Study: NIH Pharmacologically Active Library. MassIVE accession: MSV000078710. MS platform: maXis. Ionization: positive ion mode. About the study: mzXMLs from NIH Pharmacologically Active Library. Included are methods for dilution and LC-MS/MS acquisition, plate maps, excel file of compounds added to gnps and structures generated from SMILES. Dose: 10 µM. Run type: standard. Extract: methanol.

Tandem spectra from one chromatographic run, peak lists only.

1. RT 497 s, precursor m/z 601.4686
601.4630:999 599.5204:109 599.3214:102 597.8994:83 505.2892:77 487.3043:72 330.1675:125 329.1646:160 328.1627:504 279.0722:86 270.2425:78 268.8994:82 231.1548:78 158.1028:70

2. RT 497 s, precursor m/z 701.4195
701.4146:999 699.4561:458 672.5906:400 642.3552:408 626.2449:391 599.1361:433 396.4330:375 355.0699:416 266.9968:441 225.0518:391 208.0311:433 205.1960:425 177.1060:408 107.0880:383

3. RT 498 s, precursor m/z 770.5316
686.4359:366 685.4204:310 611.8892:118 608.3986:160 552.3293:160 528.9478:125 495.2537:223 425.3923:120 262.8729:120 194.1554:133 157.1208:128 113.0574:120 109.0738:543 108.0809:999

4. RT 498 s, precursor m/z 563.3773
563.3700:999 560.4630:119 526.3236:129 525.3130:129 522.1812:107 517.3171:112 509.3805:104 488.7861:119 449.2180:121 424.3708:117 363.2219:121 289.1902:112 278.1620:104 219.2034:166

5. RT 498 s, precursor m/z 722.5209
686.4340:275 685.4343:999 663.4515:32 607.3845:65 552.3382:21 551.3269:75 496.2724:58 495.2655:108 439.2029:76 383.1367:38

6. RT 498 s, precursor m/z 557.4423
557.4344:999 555.4548:120 555.2774:87 554.3632:92 549.6683:113 523.8342:94 381.2536:104 192.9788:83 175.1384:81 173.9368:87 163.1377:104 136.1194:89 107.0840:83 95.0848:83

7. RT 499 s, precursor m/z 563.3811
563.3747:999 561.3986:220 561.3484:303 560.3400:108 526.3095:142 525.3115:244 521.3119:232 449.2397:98 404.2387:100 314.2249:96 291.8876:92 229.1924:106 221.0729:92 108.0832:126

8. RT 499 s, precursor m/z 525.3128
525.3060:999 523.4424:217 523.3902:540 523.2761:217 508.2947:232 482.3311:217 475.5449:257 423.3879:242 352.2233:212 320.8677:262 270.8911:217 243.1786:232 204.0887:222 184.8897:217

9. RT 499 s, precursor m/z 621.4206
621.4183:999 619.4816:128 619.3848:134 583.3286:148 577.4291:160 385.2164:128 301.1546:163 249.0674:128 207.2111:128 179.1862:142 145.8978:154 135.0094:148 124.0904:148 123.0925:154

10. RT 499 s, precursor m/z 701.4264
701.4185:999 699.4489:338 697.7957:316 661.5345:345 652.4285:316 645.3618:352 533.3290:323 515.3414:338 485.4001:323 417.3323:388 354.0822:338 300.0580:323 293.1300:388 117.0583:309

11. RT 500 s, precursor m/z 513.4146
513.4106:999 511.4047:133 511.3241:115 475.3053:96 358.2481:85 308.2456:87 276.8199:96 265.1988:103 259.1724:108 201.1651:85 181.8605:83 175.1570:96 170.9730:89 162.1327:106

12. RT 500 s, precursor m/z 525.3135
525.3088:999 523.3999:494 508.4603:242 485.2427:226 460.8005:242 418.3254:295 327.1086:247 291.1436:247 232.1763:231 227.1873:258 206.0498:220 184.8980:360 164.1537:306 91.0586:360

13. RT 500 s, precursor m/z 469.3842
469.3861:999 467.4126:184 352.2049:177 329.3225:205 327.3030:163 323.2862:170 311.3037:227 258.1865:166 173.1373:156 160.0738:159 131.0862:177 109.0996:209 104.9753:181 78.0660:198

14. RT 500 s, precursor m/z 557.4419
557.4360:999 555.5588:125 555.3565:122 554.5587:122 554.3762:104 505.2888:115 463.2818:99 276.1613:115 174.1365:102 161.1281:196 135.1182:115 133.0991:104 131.0565:104 122.0988:134

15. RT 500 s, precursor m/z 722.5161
720.4600:54 687.4397:33 686.4370:200 685.4319:999 608.3987:74 607.3782:114 552.3293:59 551.3266:161 518.3419:35 496.2742:79 495.2651:160 439.2060:119 383.1417:66 327.0762:44

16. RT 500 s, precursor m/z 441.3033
441.3033:363 439.2437:370 401.9254:340 354.1799:355 353.1842:400 352.6816:999 340.9781:385 332.1530:370 331.1346:340 316.1686:370 275.0049:400 191.1778:644 150.1378:363 109.0933:340

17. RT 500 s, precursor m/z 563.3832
563.3778:999 561.4990:244 561.3967:285 560.4113:178 522.4326:152 500.4195:162 496.8285:168 473.9409:168 410.3646:184 295.2263:171 247.1709:184 236.1508:181 220.2158:171 122.0944:187

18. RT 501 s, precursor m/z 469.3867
469.3859:999 467.7590:106 454.4771:91 342.2762:89 328.3078:89 303.2892:101 233.1170:112 223.1551:95 178.8932:97 145.1078:120 141.1646:91 129.9785:93 129.0544:84 107.0881:87

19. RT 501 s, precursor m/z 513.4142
513.4107:999 511.4538:227 511.4007:306 498.4571:158 475.2885:230 363.3208:177 345.1728:164 344.7255:148 311.3067:145 263.1603:141 243.1883:145 185.1224:155 171.1576:164 95.0847:148

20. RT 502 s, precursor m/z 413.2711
411.3734:999 410.3899:462 410.3659:694 398.3378:426 396.3342:453 368.3037:435 327.2125:490 244.1851:472 212.1333:462 181.0425:453 171.1185:416 138.1329:407 111.1168:453 100.9103:416

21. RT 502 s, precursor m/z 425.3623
425.3583:999 423.3242:129 423.1946:167 407.2835:165 393.2946:101 377.3185:125 284.2427:99 213.1488:116 163.1475:156 146.0959:97 142.8413:122 123.1165:97 122.1006:99 105.0667:108

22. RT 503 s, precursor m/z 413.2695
410.3685:999 410.1900:657 399.3427:881 311.2571:644 273.2411:657 269.2126:999 232.1756:565 230.1873:618 195.0966:802 186.1309:657 179.9460:631 172.1195:591 146.1019:644 91.0431:579

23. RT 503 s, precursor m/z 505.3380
505.3312:999 503.4188:265 503.3114:219 435.0021:260 377.2837:306 288.1856:209 274.2685:250 235.1693:209 205.8606:229 189.1270:209 187.1696:219 137.1264:224 123.1165:311 107.9712:285

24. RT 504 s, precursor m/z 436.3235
436.3194:999 422.2993:23 421.2958:45 420.2897:105 407.2707:41 406.2743:51 382.2622:17 381.2584:47 380.2554:132 365.2311:20 364.2257:34 351.2213:110 350.2144:19 324.1912:22

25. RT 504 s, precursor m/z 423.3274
423.3220:999 420.5010:40 408.2968:72 407.2924:300 392.2605:110 391.2617:60 376.2448:46 352.6749:46 351.2372:44 320.9778:37 237.0963:34 197.9090:33 145.1365:35 134.1572:41

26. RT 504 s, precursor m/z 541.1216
541.1220:999 539.4233:417 539.3541:325 539.2602:533 526.2437:343 516.2469:349 430.3243:435 299.0681:484 267.1529:300 256.1081:325 227.1808:325 197.9762:325 184.8841:306 181.0960:368

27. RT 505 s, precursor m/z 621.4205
621.4192:999 619.3985:339 618.4141:93 600.4034:116 581.4683:114 548.4457:91 537.4869:106 387.2142:141 347.1722:110 307.1067:116 275.1131:103 241.9507:93 227.1178:101 226.9498:101

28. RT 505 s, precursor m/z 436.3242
436.3201:999 421.2939:78 420.2883:122 407.2788:29 406.2724:47 381.2595:57 380.2586:183 378.2399:25 366.2276:16 365.2320:25 364.2227:44 352.2225:22 351.2183:52 324.1990:15

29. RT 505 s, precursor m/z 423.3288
423.3252:999 420.2770:44 408.2967:168 407.2896:210 394.2695:33 393.2758:89 392.2769:39 391.2627:109 377.2501:43 351.2367:54 340.1073:32 309.1870:48 242.7907:31 213.0824:37

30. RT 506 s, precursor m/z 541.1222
541.1190:566 539.4144:999 437.6553:331 421.2773:312 402.3121:401 399.4151:363 329.1704:305 162.1249:344 150.0547:312 148.0621:356 147.0622:395 134.1112:331 133.1036:407 109.1036:337

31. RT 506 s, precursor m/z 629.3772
611.3828:761 588.4103:650 543.4935:666 504.0451:872 497.2712:682 470.4328:713 431.3204:666 430.3661:713 287.2712:666 274.2360:999 187.1482:697 172.0493:745 144.1170:761 136.1100:682

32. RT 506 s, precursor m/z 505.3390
502.3424:704 499.3198:737 483.4943:852 473.2559:835 465.3120:868 461.2999:737 461.2315:802 356.0623:754 346.3831:917 310.7347:999 267.1565:754 173.0559:770 153.9785:983 80.0034:721

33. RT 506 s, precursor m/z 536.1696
533.3368:371 516.3494:314 509.8259:320 504.3177:325 300.0554:388 299.2647:325 299.0602:577 284.0432:331 281.0556:748 267.0080:382 217.8208:308 205.1107:303 149.0466:497 147.0641:999

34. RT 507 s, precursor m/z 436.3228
436.3176:999 420.2878:129 384.0373:97 381.2627:133 380.2560:314 364.2330:187 363.6701:93 216.1586:109 184.9006:91 178.0796:95 173.1004:103 145.0959:103 135.0070:127 119.0869:91

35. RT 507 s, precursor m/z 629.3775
629.3715:999 627.4653:154 626.9184:150 597.5206:147 592.4619:154 587.4199:230 583.3652:168 575.8997:150 555.9061:157 355.3454:161 317.1706:161 223.0571:150 201.0859:192 105.0710:147

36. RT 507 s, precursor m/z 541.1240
539.4299:949 538.3786:849 538.3353:816 447.3981:799 428.3042:783 284.0583:783 281.2280:799 217.1957:949 200.1105:816 177.1618:866 163.1423:783 119.0772:999 109.0991:933 97.1081:849

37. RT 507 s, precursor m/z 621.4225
619.3953:920 618.3723:875 603.3339:539 595.7219:539 498.4753:550 495.2767:999 455.2329:561 399.1289:617 327.0759:606 311.2910:842 309.2210:651 185.1253:550 179.0770:572 124.0860:595

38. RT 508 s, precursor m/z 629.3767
629.3748:999 626.6242:128 572.3419:125 563.4489:156 563.3805:119 457.2946:136 394.2489:133 367.2084:128 365.3115:156 251.1510:133 183.0890:145 135.0856:136 107.9673:119 65.9339:128

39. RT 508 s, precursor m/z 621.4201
621.4182:999 617.9851:233 583.3301:445 551.3326:325 532.3641:197 495.2927:245 495.2594:401 449.2944:193 435.1108:205 383.1394:285 313.2165:193 243.1630:193 226.9590:201 177.1035:189

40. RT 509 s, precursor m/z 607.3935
607.4016:715 605.4297:999 605.2704:663 604.4537:482 552.3405:448 496.2813:784 495.2652:982 440.2022:560 439.1992:482 437.2307:715 341.2791:456 328.0628:715 327.0731:517 100.0902:448

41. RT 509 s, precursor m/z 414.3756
414.3752:999 412.3492:404 398.3396:600 371.2316:303 301.2857:266 244.0701:260 212.1485:239 194.0891:266 186.1285:298 150.0961:255 143.0938:260 134.0743:271 108.8563:229 94.9044:260

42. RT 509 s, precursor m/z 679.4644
679.4556:999 677.4338:230 676.4692:343 645.3860:164 572.4181:158 535.2288:148 495.2472:574 414.1020:173 310.2156:145 197.9764:180 191.0125:145 171.0951:145 162.8810:186 115.0770:195

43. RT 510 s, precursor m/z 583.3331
583.3296:999 581.7123:101 581.4731:188 581.3738:108 580.4594:137 567.5427:105 497.2758:112 455.2751:85 433.1574:88 392.2000:87 286.0580:85 201.1622:90 185.1387:105 137.1126:90

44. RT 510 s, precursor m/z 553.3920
553.3861:999 551.6379:227 551.4214:305 551.3596:447 550.6255:264 505.3550:248 434.2600:223 432.2425:215 369.2133:203 298.3443:280 218.0705:240 171.1680:231 136.1146:203 110.0327:203

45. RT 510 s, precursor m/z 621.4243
619.3984:623 618.4130:382 584.3419:365 583.3231:999 579.4401:500 553.3817:370 495.2657:657 449.2267:314 400.2228:303 399.1440:376 383.1400:370 343.0720:326 327.0739:421 318.1033:331

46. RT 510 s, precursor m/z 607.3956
607.3995:518 605.4084:354 552.3227:296 497.2670:449 496.2690:751 495.2503:677 440.2039:391 439.1984:999 384.1442:391 383.1412:619 328.0870:344 327.0781:550 251.0413:333 239.0957:423

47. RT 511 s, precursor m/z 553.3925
553.3857:999 551.6254:528 551.4291:218 551.3605:218 550.6237:799 550.3680:244 510.3830:204 499.2217:240 288.1971:235 255.2184:209 239.0188:200 225.0381:262 146.1045:209 121.0671:218

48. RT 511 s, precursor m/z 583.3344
583.3262:609 581.4429:280 581.3633:591 499.2864:280 498.2801:999 497.2787:779 441.2046:390 425.3064:292 345.9127:366 260.2336:311 258.1796:353 243.9518:347 226.9593:286 149.1296:305

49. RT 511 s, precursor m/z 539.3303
539.3226:182 537.4033:98 537.3291:112 524.4398:92 499.2686:147 498.2827:375 497.3639:97 497.2756:999 442.2183:135 441.2122:377 315.0931:98 304.0071:107 295.2053:95 110.0515:90

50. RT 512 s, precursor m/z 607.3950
605.4235:531 605.4161:385 605.3707:489 604.3557:343 495.2603:999 440.2045:291 439.2041:702 384.1509:463 383.1357:609 339.2487:291 327.0834:531 299.0752:286 289.0989:427 213.1055:317

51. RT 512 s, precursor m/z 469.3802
467.4438:650 467.3899:999 467.3491:729 429.3136:666 428.8230:777 390.3107:729 341.1613:825 211.1517:698 162.0665:650 159.0679:745 158.9625:650 129.9919:714 104.9771:745 63.0174:666

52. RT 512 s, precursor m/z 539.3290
539.3221:178 537.3438:116 534.6261:49 499.2904:81 498.2748:543 497.2775:999 442.2185:136 441.2126:365 441.1015:49 433.8333:46 427.7566:48 371.2357:48 248.2201:45 129.9877:76

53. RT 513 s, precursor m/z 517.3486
515.4250:248 515.3529:314 475.2586:161 466.4656:176 363.1707:786 321.2279:161 308.1135:386 307.1080:458 303.9900:153 287.2916:153 251.0818:170 251.0464:999 175.1464:181 174.1232:164

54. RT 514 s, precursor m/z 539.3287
539.3305:329 537.3853:207 498.2778:443 497.2775:999 496.2778:150 483.2448:153 442.2269:253 441.2104:216 441.2039:207 331.1014:131 291.1194:128 274.1931:148 184.8950:148 133.1058:142

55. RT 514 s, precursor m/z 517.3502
515.4583:717 515.4240:756 515.3541:858 477.3228:845 476.3566:589 364.1844:589 363.1779:602 357.3477:640 307.0983:999 252.0412:922 189.0452:679 106.0730:602 105.0669:640 91.0547:628

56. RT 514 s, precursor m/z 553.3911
553.3892:999 551.6318:984 551.3626:777 550.6213:710 534.7684:355 443.3362:400 317.2590:348 298.3500:377 229.1622:422 215.9917:370 157.1035:533 133.0989:400 129.9852:407 108.0831:451

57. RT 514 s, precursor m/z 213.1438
211.1257:375 198.1192:479 197.1036:312 184.0982:785 183.0909:930 181.0693:260 171.1015:999 170.0917:277 169.0751:243 168.0730:266 154.0599:214 143.0342:266 116.0440:231 115.0598:271

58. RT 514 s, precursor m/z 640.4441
640.4467:999 638.5320:184 614.0529:147 601.3748:147 441.2433:147 404.2184:156 387.3869:137 368.1739:137 283.2641:237 234.9011:165 233.9869:144 199.1262:165 122.0995:150 121.1021:159

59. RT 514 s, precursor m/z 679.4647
679.4571:999 677.9297:232 677.5725:188 677.4540:505 676.4440:306 612.4116:181 607.3959:313 585.3808:188 540.4815:192 496.2695:299 495.2582:417 439.2472:188 439.1960:251 235.1330:195

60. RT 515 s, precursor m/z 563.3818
561.4045:999 561.3607:714 560.6978:472 560.4988:472 560.3894:648 552.5695:571 525.4154:571 491.2978:714 364.1559:516 293.1401:483 250.1804:494 226.8211:461 175.9584:659 167.0836:461

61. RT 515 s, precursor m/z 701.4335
701.4338:999 699.4483:567 693.1816:206 660.3880:218 646.3766:273 645.3710:386 423.0888:235 285.0053:197 275.1185:294 243.1314:374 226.9779:243 226.9470:201 197.9764:210 148.0040:264

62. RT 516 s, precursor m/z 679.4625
679.4578:999 677.4636:402 677.4299:393 676.8874:225 635.4184:230 613.3724:234 546.3506:252 496.2814:358 495.2642:230 439.2041:310 425.2531:256 383.1570:217 325.0703:243 210.1956:283

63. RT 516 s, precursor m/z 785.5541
785.5515:999 783.1578:157 608.3893:143 607.3853:213 593.3484:135 561.3467:137 450.2482:132 374.2633:132 273.1724:140 226.9470:146 185.1306:146 155.0720:132 124.0890:126 122.0969:399

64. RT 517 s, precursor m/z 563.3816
563.3770:999 561.8627:97 561.4030:252 561.3090:110 560.4711:105 522.3865:134 357.1523:99 301.1476:134 274.1504:93 252.8730:97 227.0731:110 226.9499:110 141.0820:112 113.0703:129

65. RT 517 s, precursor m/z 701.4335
701.4327:999 699.4071:229 699.1948:207 697.7589:216 690.7892:264 676.9033:233 664.5941:211 541.3705:207 456.8352:202 388.7240:202 291.1671:198 226.9512:304 177.0585:229 122.0957:238

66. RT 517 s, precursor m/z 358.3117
358.3088:999 343.2860:207 342.2776:616 340.2615:177 313.2236:202 306.7131:202 269.2981:202 246.1876:349 244.1734:177 212.1392:198 208.0945:207 188.1051:181 185.1171:185 139.0351:181

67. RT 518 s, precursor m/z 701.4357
701.4290:999 699.4701:224 698.9368:119 698.4614:235 697.3907:113 648.0889:116 645.3640:254 568.2970:116 489.4204:113 478.3222:124 355.0639:132 198.9858:116 197.9729:127 187.0719:149

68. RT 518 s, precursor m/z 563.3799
563.3763:999 561.8484:202 561.4018:237 553.7587:141 538.3553:146 524.4113:161 523.3760:211 521.3712:240 476.3437:132 430.0771:146 263.1927:141 261.0499:158 226.9441:129 137.1313:141

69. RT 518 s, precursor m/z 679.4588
679.4547:999 677.4545:243 623.3890:134 551.3320:127 511.2573:236 455.2153:118 408.2581:151 383.1379:111 367.2084:122 327.0829:111 253.2054:130 241.9169:127 191.1500:113 136.8261:137

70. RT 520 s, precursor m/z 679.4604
679.4562:999 677.4768:272 677.4369:369 623.3898:435 607.3827:222 568.3296:350 567.3168:521 551.3339:214 511.2477:342 495.2759:218 495.1480:210 455.1937:225 399.1435:268 164.1102:241

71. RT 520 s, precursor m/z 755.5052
753.4611:923 751.5468:389 712.3871:999 711.3869:656 643.4410:450 637.5326:381 632.4570:381 499.0263:389 437.9427:366 387.1912:381 349.2115:488 336.0635:366 283.2642:366 97.0688:442

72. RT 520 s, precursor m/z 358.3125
358.3100:999 343.2813:382 342.2797:605 259.1881:191 258.1925:179 246.1859:191 245.1776:310 243.7748:183 200.1443:199 195.1025:179 170.0969:219 164.0311:167 148.9207:171 123.1168:183

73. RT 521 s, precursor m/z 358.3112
358.3090:999 355.1201:94 343.2794:339 342.2798:238 327.2556:155 263.1248:96 258.1826:256 247.1861:118 231.1603:114 202.1228:92 176.8307:116 146.0973:92 144.0739:96 86.0525:168

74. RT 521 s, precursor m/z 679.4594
679.4614:999 677.4670:411 568.3235:133 567.3201:277 551.3149:119 512.2733:130 511.2550:149 458.3250:114 439.1931:114 343.0800:114 321.3418:119 236.1595:119 197.1175:135 150.1448:114

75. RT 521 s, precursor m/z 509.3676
507.3475:999 507.3191:462 492.2820:470 467.3406:453 456.2396:336 260.8633:344 260.2497:353 259.1655:369 218.1939:344 218.0558:386 160.1189:353 129.9785:353 126.0669:336 122.1007:529

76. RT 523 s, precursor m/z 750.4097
747.9762:121 712.3744:266 711.3787:309 710.3826:526 709.3755:999 696.3576:157 695.3315:281 693.3579:182 693.1390:131 411.1128:134 404.2101:134 325.2853:131 255.1185:131 175.9530:121

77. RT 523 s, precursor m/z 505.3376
503.4274:824 503.3138:999 502.3033:736 490.8828:859 439.9641:894 333.1977:772 250.0763:929 213.1751:824 199.1429:982 185.0735:719 177.1589:772 175.9451:964 136.1168:719 129.9879:754

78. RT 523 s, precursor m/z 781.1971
781.1865:999 778.8495:470 778.5679:347 676.1051:288 445.4084:306 398.2420:452 359.0336:376 343.0110:370 281.0397:511 240.1523:282 225.0439:311 149.0517:282 136.1157:517 122.0937:564

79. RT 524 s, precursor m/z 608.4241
608.4171:999 605.4246:43 420.9964:32 356.0735:68 355.0673:75 299.0597:84 285.0097:96 281.0547:78 267.0002:56 265.9563:50 250.9798:43 221.0839:51 149.0419:54 147.0625:51

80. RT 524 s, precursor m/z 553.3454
551.6281:90 551.4178:69 551.3527:118 550.7043:63 511.3052:62 499.2853:98 498.2795:443 497.2773:999 495.5065:69 470.0009:64 442.2117:127 441.2141:238 389.6740:68 371.2737:72

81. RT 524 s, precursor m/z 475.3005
473.3537:371 460.4281:187 427.6986:191 363.1747:287 308.1092:176 307.1107:591 252.0500:268 251.0473:999 233.0896:176 233.0338:176 203.0747:206 175.0158:176 147.1166:195 131.0859:184

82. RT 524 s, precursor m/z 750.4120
713.3932:123 712.3914:205 712.3511:280 711.3783:558 710.3831:332 709.3757:999 695.3400:154 694.3344:138 693.3459:123 632.4467:110 631.4240:176 597.2429:100 485.4084:95 164.1432:163

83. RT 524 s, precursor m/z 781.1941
781.1887:999 778.8754:262 778.5281:369 715.5510:252 455.9505:262 431.0887:281 359.0406:330 355.0751:281 294.9420:286 221.0757:262 173.1580:480 135.8454:301 122.0931:500 116.0761:257

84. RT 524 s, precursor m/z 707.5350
705.4543:137 670.4394:177 669.4346:221 587.4476:250 586.4406:158 531.3773:158 530.3680:189 475.3074:198 474.3064:306 418.2538:207 400.2427:163 186.1230:130 123.0929:193 122.0970:999

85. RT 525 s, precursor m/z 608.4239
608.4188:999 605.4004:37 400.9799:33 356.0794:30 355.0681:38 299.0637:49 285.0060:71 281.0540:31 266.9966:43 265.0110:22 240.0942:26 221.0845:50 149.0434:30 147.0614:33

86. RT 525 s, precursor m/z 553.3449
551.6458:125 551.4392:157 551.3500:123 550.6306:485 509.3723:100 499.3066:130 498.2804:340 497.2825:999 480.3269:115 442.2198:115 441.2136:148 298.3464:98 230.1939:107 163.9955:104

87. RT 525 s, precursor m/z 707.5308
705.5599:80 705.4650:154 669.4410:185 663.4481:72 609.4064:74 586.4338:176 530.3774:253 475.3183:90 474.3145:291 418.2482:183 362.1939:111 159.0655:66 123.0970:103 122.0959:999

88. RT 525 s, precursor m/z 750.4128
750.4197:132 712.3879:192 711.3809:804 710.3795:747 709.3853:999 695.3264:122 693.3432:190 648.0943:137 419.2537:122 166.1153:122 165.1456:130 121.0781:127 108.0791:127 107.9653:122

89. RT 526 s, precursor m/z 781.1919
781.1891:999 779.5308:332 766.6708:263 356.0692:210 303.0088:202 268.0167:255 268.0114:206 223.2653:271 223.0587:388 196.1117:324 186.1096:222 173.1479:214 149.0714:222 115.1133:279

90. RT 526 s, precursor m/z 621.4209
621.4138:999 619.4946:172 619.4014:354 618.4473:165 537.3976:106 511.2472:175 401.3069:113 363.2149:113 340.3644:103 322.2061:103 311.3055:116 202.1202:140 185.1090:143 135.1135:111

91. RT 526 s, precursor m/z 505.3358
505.3309:999 503.3492:237 503.3159:105 465.3119:151 464.9194:124 452.4981:117 268.3029:141 262.2605:120 239.1913:129 234.9776:110 137.1687:129 133.0921:105 109.1057:105 98.0006:110
